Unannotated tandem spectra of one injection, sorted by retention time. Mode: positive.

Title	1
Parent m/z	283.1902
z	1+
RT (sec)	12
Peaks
142.0101 , 999; 88.0441 , 373; 54.9450 , 110; 57.0611 , 45
END

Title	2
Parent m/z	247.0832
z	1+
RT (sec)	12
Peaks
224.0560 , 999; 121.0991 , 927; 109.0910 , 881; 189.1450 , 699; 161.0580 , 658
119.0320 , 628; 95.1260 , 608; 191.1580 , 589; 177.1340 , 583; 228.9770 , 555
56.9801 , 548; 159.1191 , 508; 162.9821 , 505; 80.9281 , 477; 173.1521 , 474
130.8340 , 467; 114.9900 , 425; 104.9191 , 407; 107.0390 , 406; 134.9361 , 398
133.0000 , 385; 100.0460 , 381; 219.0860 , 356; 146.9610 , 355; 83.0030 , 347
145.1720 , 342; 97.0310 , 340; 58.8990 , 338
END

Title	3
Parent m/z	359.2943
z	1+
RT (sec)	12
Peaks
99.0331 , 999; 100.0291 , 366; 270.1730 , 134; 73.0831 , 85; 341.1390 , 79
55.0170 , 77; 90.9850 , 63; 226.1140 , 58; 269.0231 , 56; 177.1030 , 50
END

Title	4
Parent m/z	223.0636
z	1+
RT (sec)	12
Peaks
150.0350 , 999; 148.9470 , 529; 100.0710 , 423; 167.9150 , 334; 72.9070 , 322
92.0091 , 249; 93.1131 , 205; 90.9960 , 180; 209.9730 , 178; 74.0861 , 159
70.0260 , 149; 74.9651 , 136; 121.9191 , 110; 142.1170 , 97; 58.0170 , 96
82.9621 , 94; 206.0630 , 90; 178.0070 , 89; 196.0621 , 80; 54.9911 , 71
44.9210 , 70; 163.8661 , 66; 166.0650 , 57; 200.8830 , 54; 96.9980 , 54
135.9020 , 53; 155.9090 , 52; 203.9340 , 50
END

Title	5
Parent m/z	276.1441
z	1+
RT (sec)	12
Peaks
235.1250 , 999; 156.9950 , 362; 159.0950 , 334; 56.8931 , 272; 221.1341 , 214
234.8050 , 133; 177.0410 , 121; 133.0260 , 121; 173.1111 , 118; 179.1540 , 118
109.0390 , 117; 183.1960 , 108; 149.1871 , 104; 99.0151 , 89; 249.2950 , 87
123.0330 , 86; 217.0480 , 84; 107.0231 , 82; 189.1540 , 76; 54.9590 , 75
199.2130 , 74; 137.0040 , 73; 203.1490 , 71; 151.0311 , 68; 147.1030 , 63
81.0280 , 62; 161.0730 , 62; 164.9711 , 60
END

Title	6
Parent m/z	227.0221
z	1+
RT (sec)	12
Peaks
100.0451 , 999; 108.0630 , 268; 68.9830 , 187; 114.0201 , 105; 54.9590 , 96
115.0930 , 79; 95.1250 , 48; 83.0770 , 43; 150.9510 , 42
END

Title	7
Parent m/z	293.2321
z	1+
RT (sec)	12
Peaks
101.0311 , 999; 148.9390 , 216; 56.9891 , 121; 71.0591 , 116; 123.1500 , 113
219.0320 , 76; 122.8470 , 70; 125.1591 , 65; 135.1290 , 62; 236.9340 , 48
191.0731 , 44
END

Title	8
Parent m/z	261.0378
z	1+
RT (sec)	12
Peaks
219.0040 , 999; 160.0300 , 681; 159.0941 , 574; 215.9550 , 426; 173.1460 , 333
121.0080 , 330; 233.1130 , 328; 243.1531 , 318; 169.8661 , 285; 135.1801 , 273
148.9810 , 253; 132.1391 , 242; 215.2630 , 240; 107.1280 , 234; 160.9411 , 231
175.1640 , 208; 114.1110 , 208; 88.9880 , 198; 55.9440 , 195; 54.9261 , 193
201.1661 , 185; 119.0401 , 171; 113.1531 , 169; 203.0911 , 166; 185.2120 , 155
87.0291 , 146; 217.0970 , 146; 188.0100 , 146
END

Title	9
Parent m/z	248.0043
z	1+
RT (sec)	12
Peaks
219.9650 , 999; 99.0560 , 853; 171.9741 , 734; 230.1050 , 727; 173.9560 , 676
224.1200 , 642; 105.0170 , 609; 231.0090 , 599; 163.9751 , 571; 133.9590 , 570
149.0520 , 565; 203.9930 , 525; 191.9671 , 524; 225.1970 , 502; 85.0700 , 483
73.0661 , 397; 95.0300 , 387; 158.0931 , 328; 202.2030 , 321; 144.9421 , 316
98.1210 , 305; 124.9561 , 302; 68.9131 , 296; 237.8910 , 295; 189.2050 , 289
150.1070 , 289; 152.9960 , 278; 183.0580 , 260
END

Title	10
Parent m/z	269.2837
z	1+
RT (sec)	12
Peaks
99.0041 , 999; 100.0471 , 478; 54.9020 , 285; 56.9420 , 220; 158.0531 , 156
70.9770 , 134; 69.0030 , 70; 213.8521 , 60; 252.0640 , 57; 80.9210 , 49
154.1300 , 47; 97.1030 , 46; 103.0220 , 44; 225.0300 , 42
END

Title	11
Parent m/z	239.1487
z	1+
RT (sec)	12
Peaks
221.9090 , 999; 222.2201 , 555; 91.0200 , 424; 73.0300 , 384; 57.0320 , 304
92.0391 , 257; 44.9090 , 219; 89.0161 , 217; 184.0220 , 196; 155.9940 , 185
68.9210 , 168; 74.0761 , 168; 123.0310 , 166; 126.0860 , 159; 70.0530 , 132
94.9121 , 130; 59.0471 , 123; 54.9400 , 120; 102.9570 , 118; 106.1331 , 110
164.0971 , 107; 82.9701 , 101; 70.9030 , 93; 104.8941 , 89; 157.9351 , 88
224.9601 , 88; 169.9050 , 86; 55.8911 , 86
END

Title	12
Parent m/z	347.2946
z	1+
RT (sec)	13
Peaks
224.0061 , 999; 107.9451 , 367; 329.2730 , 343; 211.0641 , 325; 135.0060 , 299
287.0020 , 298; 167.0441 , 289; 224.8061 , 275; 85.0990 , 274; 174.9900 , 269
56.9091 , 217; 203.1850 , 197; 149.0901 , 195; 113.0500 , 195; 247.2190 , 189
301.2171 , 187; 143.0420 , 182; 152.8610 , 175; 248.7680 , 163; 198.9900 , 161
102.1180 , 160; 273.1490 , 160; 137.1140 , 159; 96.0761 , 159; 251.2710 , 155
245.1461 , 151; 300.7790 , 149; 88.9070 , 149
END

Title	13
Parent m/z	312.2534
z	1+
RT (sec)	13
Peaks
240.0760 , 999; 222.0570 , 698; 225.9930 , 342; 220.9960 , 298; 239.0720 , 288
225.0401 , 240; 72.9500 , 199; 91.0811 , 164; 56.9991 , 158; 92.0960 , 103
227.2300 , 96; 68.9991 , 55; 277.2840 , 54; 133.0870 , 50; 217.0001 , 50
228.1090 , 45; 280.2000 , 43; 226.7440 , 42
END

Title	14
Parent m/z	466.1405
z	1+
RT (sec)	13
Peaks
362.8300 , 999; 432.9820 , 681; 363.2100 , 557; 72.9890 , 536; 265.0760 , 528
179.0370 , 468; 393.1381 , 429; 360.8620 , 395; 449.2820 , 368; 222.9610 , 356
312.1141 , 336; 340.4110 , 332; 235.9430 , 327; 370.1161 , 242; 221.9441 , 238
446.1170 , 217; 344.9300 , 207; 342.9580 , 204; 321.8840 , 203; 405.9760 , 192
241.0261 , 183; 347.8170 , 182; 348.1430 , 180; 439.8540 , 179; 91.0411 , 179
64.8950 , 175; 427.8271 , 172; 231.7440 , 171
END

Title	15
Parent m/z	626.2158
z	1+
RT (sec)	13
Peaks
225.0020 , 999; 239.1200 , 934; 221.1100 , 790; 295.0900 , 620; 240.1350 , 580
297.0830 , 566; 241.0710 , 536; 227.0280 , 495; 223.0890 , 445; 300.9340 , 370
296.1931 , 356; 166.9960 , 346; 149.0760 , 330; 371.0840 , 312; 222.0701 , 306
225.9301 , 264; 298.8530 , 216; 355.0960 , 187; 369.1410 , 177; 299.1711 , 175
371.4450 , 146; 151.0270 , 132; 72.9880 , 117; 313.1790 , 100; 300.2290 , 97
370.0781 , 94; 168.1590 , 91; 283.0021 , 88
END

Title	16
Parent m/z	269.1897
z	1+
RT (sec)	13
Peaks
99.0610 , 999; 250.0460 , 931; 58.9640 , 660; 68.9400 , 647; 211.8291 , 532
55.0661 , 517; 211.0711 , 510; 71.0561 , 493; 222.9771 , 463; 72.9460 , 442
186.0411 , 423; 205.1370 , 420; 87.0621 , 384; 208.0970 , 369; 124.0911 , 359
121.0600 , 345; 197.2520 , 336; 221.9960 , 328; 192.8991 , 321; 96.9970 , 321
150.0400 , 306; 81.9481 , 303; 44.9450 , 283; 83.9751 , 281; 156.8930 , 269
76.0150 , 252; 194.0610 , 241; 108.0911 , 224
END

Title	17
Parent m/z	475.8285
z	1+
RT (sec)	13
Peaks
225.0851 , 999; 369.0601 , 914; 299.1421 , 901; 239.0950 , 868; 295.1140 , 856
221.0511 , 780; 149.0690 , 556; 167.0090 , 496; 313.1360 , 183; 281.0120 , 171
226.8600 , 154; 355.0780 , 140; 72.9560 , 117; 284.9320 , 106; 91.0110 , 78
298.7191 , 60; 227.2050 , 56
END

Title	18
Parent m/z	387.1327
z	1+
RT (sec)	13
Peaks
226.9330 , 999; 225.0210 , 631; 241.0380 , 390; 223.0500 , 337; 90.9880 , 317
301.0870 , 307; 226.0920 , 263; 161.8710 , 216; 246.0530 , 215; 166.9380 , 212
221.0730 , 210; 299.0670 , 197; 148.9671 , 184; 72.9510 , 164; 222.0160 , 151
229.0130 , 150; 239.0500 , 145; 297.0051 , 111; 220.0020 , 111; 240.0760 , 103
150.9000 , 96; 174.0420 , 84; 168.9310 , 78; 218.1180 , 74; 282.9771 , 73
299.8180 , 69; 228.0820 , 68; 171.9600 , 66
END

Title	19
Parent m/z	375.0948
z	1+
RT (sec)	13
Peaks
99.0460 , 999; 357.3070 , 494; 72.9690 , 479; 254.0731 , 369; 288.0481 , 307
255.2061 , 281; 288.9540 , 276; 121.0040 , 247; 108.9650 , 235; 289.6960 , 214
225.8931 , 211; 329.2140 , 197; 132.9600 , 180; 88.9370 , 177; 110.0590 , 165
287.3201 , 163; 269.8600 , 155; 272.7710 , 143; 75.0590 , 138; 270.9220 , 138
267.2390 , 136; 110.9420 , 134; 70.9840 , 133; 356.9930 , 129; 237.0811 , 129
231.1531 , 128; 214.9540 , 126; 123.9790 , 124
END

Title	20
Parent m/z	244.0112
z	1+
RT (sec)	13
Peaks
83.0250 , 999; 54.9541 , 719; 159.9760 , 329; 72.9050 , 235; 216.0450 , 157
111.9771 , 86; 188.0820 , 70; 157.9470 , 69; 129.8731 , 63; 226.1200 , 55
213.9110 , 49; 57.9800 , 46; 131.9920 , 43; 169.9100 , 41
END

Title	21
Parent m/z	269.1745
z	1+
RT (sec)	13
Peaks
99.0161 , 999; 54.9540 , 289; 56.9260 , 135; 83.1000 , 79; 68.9611 , 59
81.1110 , 48
END

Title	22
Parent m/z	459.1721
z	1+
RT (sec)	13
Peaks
359.0310 , 999; 429.1390 , 355; 341.0050 , 188; 73.0030 , 131; 148.9390 , 128
91.0501 , 103; 167.0620 , 98; 445.2920 , 44; 224.9970 , 42
END

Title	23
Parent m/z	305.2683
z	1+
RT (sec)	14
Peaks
111.0661 , 999; 68.9901 , 872; 164.0500 , 834; 287.1490 , 785; 149.0601 , 760
259.1440 , 677; 56.9870 , 673; 112.0901 , 572; 121.0890 , 555; 137.0911 , 537
247.2500 , 518; 150.9841 , 496; 109.0830 , 388; 163.2020 , 356; 94.9420 , 322
133.1551 , 320; 96.9640 , 317; 113.0331 , 295; 70.9841 , 292; 175.1151 , 291
135.0000 , 279; 191.1860 , 276; 181.7910 , 269; 83.0701 , 265; 263.2100 , 250
80.9361 , 249; 104.9410 , 245; 231.1621 , 244
END

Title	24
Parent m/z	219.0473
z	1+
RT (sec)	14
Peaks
91.0711 , 999; 72.9641 , 952; 95.0720 , 70; 161.0740 , 43
END

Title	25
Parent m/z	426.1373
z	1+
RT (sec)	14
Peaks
203.0750 , 999; 139.0430 , 291; 185.1181 , 227; 71.0281 , 162; 121.1421 , 130
56.9380 , 81
END

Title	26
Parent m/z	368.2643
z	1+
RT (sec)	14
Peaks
299.0570 , 999; 166.9601 , 848; 149.0580 , 806; 327.0380 , 237; 281.0391 , 173
91.0571 , 91; 225.0700 , 62; 282.9741 , 56; 73.0360 , 41
END

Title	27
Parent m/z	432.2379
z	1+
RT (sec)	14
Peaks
119.0980 , 999; 361.9620 , 810; 99.0030 , 618; 361.0820 , 473; 414.1900 , 418
133.0511 , 383; 324.9810 , 225; 73.0441 , 213; 371.9360 , 209; 87.0231 , 194
149.0860 , 191; 333.1951 , 189; 344.2350 , 183; 345.1861 , 170; 167.8881 , 152
68.8901 , 150; 163.9930 , 146; 395.9990 , 138; 368.0871 , 137; 211.8031 , 132
208.9300 , 132; 314.2740 , 127; 215.0010 , 119; 109.9721 , 116; 413.8640 , 116
126.8400 , 92; 259.7190 , 92; 150.1140 , 91
END

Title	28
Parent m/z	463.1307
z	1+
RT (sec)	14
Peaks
359.9380 , 999; 430.1540 , 444; 358.9940 , 410; 342.1490 , 113; 72.9850 , 110
148.9690 , 87; 341.8030 , 81; 91.0100 , 77; 166.9901 , 69; 344.1170 , 61
341.2020 , 44
END

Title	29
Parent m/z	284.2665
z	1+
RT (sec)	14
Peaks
142.1510 , 999; 143.0270 , 896; 88.0321 , 519; 89.0091 , 207; 54.9171 , 161
57.0530 , 61; 141.8350 , 56
END

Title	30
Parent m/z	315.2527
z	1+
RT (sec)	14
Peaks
203.0990 , 999; 139.0970 , 998; 226.0540 , 819; 90.9800 , 817; 81.1071 , 706
149.0550 , 691; 92.0510 , 661; 121.0680 , 539; 71.0650 , 471; 56.9890 , 448
225.0060 , 421; 185.0571 , 400; 97.0370 , 251; 150.9230 , 250; 227.0040 , 250
93.0101 , 200; 68.9900 , 200; 149.9570 , 189; 82.0940 , 169; 110.9820 , 141
95.1280 , 134; 101.0720 , 125; 83.0620 , 119; 85.0350 , 105; 99.1310 , 103
186.9320 , 88; 105.0340 , 86; 131.0750 , 86
END

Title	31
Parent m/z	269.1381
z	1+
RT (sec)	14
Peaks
99.0401 , 999; 100.0530 , 769; 54.9500 , 441; 158.1020 , 244; 71.0280 , 106
252.7910 , 77; 80.9420 , 72; 88.0580 , 60; 235.1811 , 56; 252.2730 , 55
96.9820 , 54; 57.8941 , 53; 196.0781 , 53; 123.0640 , 52; 147.0920 , 46
122.0130 , 46; 135.1181 , 46; 126.9600 , 46; 142.1280 , 41; 43.9100 , 41
93.0510 , 40
END

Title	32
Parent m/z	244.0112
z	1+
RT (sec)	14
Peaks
115.1121 , 999; 69.0421 , 407; 161.8450 , 160; 162.1981 , 146; 97.0780 , 103
218.1910 , 101; 54.9880 , 100; 83.1021 , 96; 109.0460 , 84; 169.0670 , 84
147.1460 , 78; 137.1001 , 76; 111.0110 , 76; 163.9760 , 72; 113.8391 , 63
217.8100 , 62; 123.0230 , 57; 203.9920 , 52; 58.0310 , 50; 159.9190 , 46
84.9021 , 41; 98.9240 , 41
END

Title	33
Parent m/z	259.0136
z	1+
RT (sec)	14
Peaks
214.9671 , 999; 101.0560 , 901; 159.0190 , 895; 111.1481 , 836; 99.0481 , 834
105.0150 , 791; 128.9350 , 753; 175.0090 , 718; 56.9621 , 698; 156.9810 , 524
147.0290 , 498; 82.9240 , 475; 160.9620 , 420; 123.1420 , 403; 216.9911 , 402
66.9830 , 389; 71.0040 , 366; 55.0540 , 364; 142.0121 , 339; 176.9511 , 320
135.1591 , 301; 199.1081 , 289; 214.1951 , 289; 166.9460 , 289; 183.0250 , 279
171.0300 , 274; 119.0880 , 265; 213.1540 , 258
END

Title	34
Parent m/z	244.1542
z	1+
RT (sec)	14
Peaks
83.0620 , 999; 54.9561 , 957; 160.0211 , 450; 72.9400 , 234; 216.0220 , 199
85.0241 , 138; 226.0700 , 125; 111.9880 , 120; 129.9461 , 78; 157.8400 , 75
214.0110 , 72; 188.0430 , 61; 131.9540 , 50; 117.0370 , 45; 98.9371 , 43
123.1230 , 41; 162.0080 , 41; 104.8850 , 40
END

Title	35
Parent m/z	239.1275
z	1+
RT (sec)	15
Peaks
221.1241 , 999; 91.0580 , 537; 72.9980 , 420; 89.1090 , 283; 105.0751 , 220
123.0760 , 137; 56.8960 , 121; 136.9520 , 92; 133.0591 , 83; 95.1030 , 68
55.0541 , 68; 71.0640 , 67; 149.0250 , 67; 59.0010 , 62; 81.0240 , 51
163.0001 , 47; 83.0360 , 46; 121.0551 , 43; 130.0430 , 43; 99.0931 , 42
210.9320 , 41; 96.9670 , 41
END

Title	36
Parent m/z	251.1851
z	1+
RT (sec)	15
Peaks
58.9510 , 999; 235.0701 , 767; 196.1020 , 566; 56.9700 , 219; 99.0330 , 211
100.9930 , 210; 150.0791 , 200; 120.9970 , 193; 148.9951 , 181; 59.9281 , 161
95.9771 , 140; 234.1140 , 140; 224.1310 , 127; 83.0650 , 111; 140.0051 , 107
200.9520 , 97; 135.0430 , 95; 175.0011 , 89; 94.9041 , 83; 177.9830 , 80
122.0470 , 78; 210.0600 , 68; 208.2401 , 66; 122.8910 , 66; 77.9690 , 62
108.8841 , 61; 192.8660 , 61; 106.9420 , 54
END

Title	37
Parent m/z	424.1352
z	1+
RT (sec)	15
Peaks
99.0301 , 999; 351.9920 , 105; 57.0071 , 57
END

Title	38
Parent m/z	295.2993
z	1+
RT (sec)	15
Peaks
224.9901 , 999; 91.0471 , 320; 227.0341 , 165; 73.0581 , 116
END

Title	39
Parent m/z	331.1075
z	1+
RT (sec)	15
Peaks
98.9110 , 999; 108.0940 , 275; 81.0500 , 88; 229.1690 , 57; 313.1430 , 54
270.9750 , 51; 228.8060 , 47; 91.0211 , 45; 83.0780 , 44; 111.1480 , 43
55.0101 , 40
END

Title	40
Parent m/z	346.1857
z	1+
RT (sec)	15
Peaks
98.9670 , 999; 108.0360 , 612; 111.0151 , 472; 222.1021 , 443; 258.1681 , 379
204.1331 , 354; 318.2220 , 329; 275.1770 , 196; 269.0560 , 194; 256.9930 , 190
300.1761 , 189; 222.8750 , 171; 148.9990 , 170; 251.8981 , 164; 87.0710 , 151
102.1270 , 137; 197.0640 , 135; 95.1121 , 134; 328.2600 , 132; 145.0440 , 129
262.0380 , 127; 268.0191 , 126; 289.9560 , 123; 293.2281 , 119; 204.7881 , 117
276.0860 , 115; 256.2560 , 110; 105.0400 , 109
END

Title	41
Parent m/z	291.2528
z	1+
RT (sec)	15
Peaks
56.9840 , 999; 121.0930 , 671; 58.9371 , 530; 105.0811 , 429; 197.1100 , 381
95.1120 , 352; 101.0310 , 318; 145.1261 , 317; 85.0421 , 316; 109.0711 , 304
135.1620 , 280; 273.1461 , 276; 231.0621 , 271; 71.0120 , 261; 80.9441 , 257
137.0050 , 251; 96.9531 , 248; 178.8571 , 223; 185.0370 , 215; 245.0261 , 211
203.1430 , 201; 78.9991 , 197; 148.9431 , 187; 229.2500 , 174; 83.0380 , 173
215.1860 , 169; 107.1270 , 167; 68.9290 , 154
END

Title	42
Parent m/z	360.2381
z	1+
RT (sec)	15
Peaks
163.0260 , 999; 99.1030 , 654; 141.9990 , 243; 100.1170 , 233; 115.0070 , 215
105.0040 , 195; 271.0421 , 86; 325.0840 , 80; 95.0801 , 73; 72.9160 , 72
101.1280 , 69; 75.0740 , 63; 341.9730 , 62; 253.0371 , 45; 306.0040 , 41
END

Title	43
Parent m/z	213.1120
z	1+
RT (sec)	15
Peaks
95.0320 , 999; 141.0040 , 559; 56.9080 , 436; 157.8661 , 321; 88.0830 , 196
70.0551 , 188; 77.0430 , 178; 70.9821 , 157; 186.0181 , 143; 102.0750 , 119
150.1391 , 95; 114.0610 , 91; 129.8741 , 90; 121.0461 , 83; 104.9550 , 82
154.1161 , 79; 109.0930 , 79; 69.0780 , 77; 110.9290 , 68; 99.0920 , 67
73.0230 , 64; 196.0830 , 61; 55.0261 , 60; 140.0870 , 58; 91.0921 , 56
125.0410 , 54; 82.9050 , 53; 151.8661 , 46
END

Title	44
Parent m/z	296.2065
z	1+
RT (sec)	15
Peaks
226.0491 , 999; 225.0410 , 518; 91.1190 , 266; 73.0101 , 242; 227.9770 , 141
92.0090 , 91; 74.0721 , 86; 227.0200 , 67; 87.0071 , 47
END

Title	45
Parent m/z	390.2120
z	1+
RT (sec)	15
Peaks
355.1891 , 999; 99.0260 , 666; 357.0741 , 651; 228.9981 , 622; 129.0851 , 531
186.9440 , 522; 285.0650 , 409; 300.0220 , 394; 228.1350 , 390; 123.0971 , 372
249.1120 , 365; 248.7820 , 360; 152.0050 , 360; 259.2341 , 352; 333.0840 , 345
331.8221 , 323; 83.0900 , 293; 133.0030 , 284; 89.0600 , 274; 273.1681 , 256
71.8840 , 232; 140.9890 , 230; 86.1030 , 218; 326.7840 , 212; 302.2700 , 211
177.1791 , 205; 145.0780 , 203; 283.1741 , 194
END

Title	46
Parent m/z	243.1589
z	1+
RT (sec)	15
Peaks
54.9201 , 999; 113.0651 , 618; 187.0101 , 471; 81.0440 , 416; 206.9290 , 409
225.2791 , 394; 97.0400 , 317; 173.1100 , 312; 158.9231 , 281; 123.0380 , 251
94.9870 , 250; 215.0670 , 248; 155.0080 , 243; 171.0901 , 243; 104.9430 , 232
68.9151 , 230; 140.9921 , 225; 136.9941 , 223; 109.1281 , 213; 99.0351 , 206
92.9701 , 203; 102.0441 , 201; 197.1941 , 198; 118.9900 , 194; 224.9420 , 189
66.9430 , 184; 127.1060 , 183; 225.9800 , 180
END

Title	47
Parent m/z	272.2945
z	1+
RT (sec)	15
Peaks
56.9880 , 999; 153.0640 , 857; 69.0190 , 568; 212.1810 , 559; 111.0480 , 503
219.1931 , 469; 95.0800 , 410; 244.1360 , 400; 104.8720 , 378; 231.1521 , 376
71.0471 , 374; 230.0650 , 366; 81.0721 , 362; 214.0121 , 355; 162.2001 , 342
137.0261 , 314; 93.0491 , 313; 189.7990 , 306; 98.9951 , 300; 96.9430 , 261
254.0510 , 251; 168.1440 , 242; 166.8500 , 211; 209.8490 , 210; 99.9370 , 205
131.0030 , 191; 111.8850 , 173; 123.0070 , 171
END

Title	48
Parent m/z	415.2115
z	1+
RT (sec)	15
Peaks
345.9410 , 999; 72.9901 , 712; 119.0960 , 457; 91.0100 , 396; 120.1020 , 386
129.0480 , 310; 370.0070 , 228; 73.9560 , 217; 111.0300 , 213; 363.1851 , 185
216.1220 , 155; 201.9270 , 142; 241.9190 , 125; 213.1951 , 110; 168.9510 , 104
257.2100 , 104; 92.0841 , 103; 345.3290 , 103; 84.9741 , 100; 335.2380 , 99
255.2500 , 85; 181.0740 , 81; 167.1400 , 76; 89.0841 , 74; 259.2470 , 71
162.0341 , 68; 236.2040 , 66; 71.9430 , 66
END

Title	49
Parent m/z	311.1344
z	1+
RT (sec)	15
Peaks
239.0240 , 999; 221.0850 , 851; 224.9960 , 362; 91.0441 , 204; 72.9581 , 184
226.9830 , 72; 56.9750 , 59; 238.2380 , 52
END

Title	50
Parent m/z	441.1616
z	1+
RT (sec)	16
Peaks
99.0210 , 999; 352.1240 , 392; 441.1600 , 283; 315.1291 , 43
END

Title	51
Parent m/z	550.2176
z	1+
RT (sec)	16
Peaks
239.1380 , 999; 241.0590 , 698; 240.0560 , 427; 221.9670 , 375; 223.1950 , 362
296.1281 , 353; 225.1301 , 342; 227.0230 , 323; 167.0581 , 292; 224.0450 , 284
225.9271 , 267; 301.9920 , 243; 221.0290 , 234; 148.9860 , 224; 300.9621 , 221
370.9940 , 211; 371.9050 , 206; 228.1000 , 188; 241.9091 , 183; 296.9670 , 152
295.2010 , 145; 372.3721 , 142; 298.8720 , 124; 315.1500 , 118; 369.9290 , 113
297.3030 , 108; 300.1930 , 104; 298.1600 , 104
END

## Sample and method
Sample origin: Homo sapiens
MS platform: Orbitrap Eclipse
Preparation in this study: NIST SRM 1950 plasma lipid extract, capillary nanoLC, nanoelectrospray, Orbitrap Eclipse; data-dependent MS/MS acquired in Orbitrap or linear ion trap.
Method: MS/MS in quadrupole linear ion trap
Material: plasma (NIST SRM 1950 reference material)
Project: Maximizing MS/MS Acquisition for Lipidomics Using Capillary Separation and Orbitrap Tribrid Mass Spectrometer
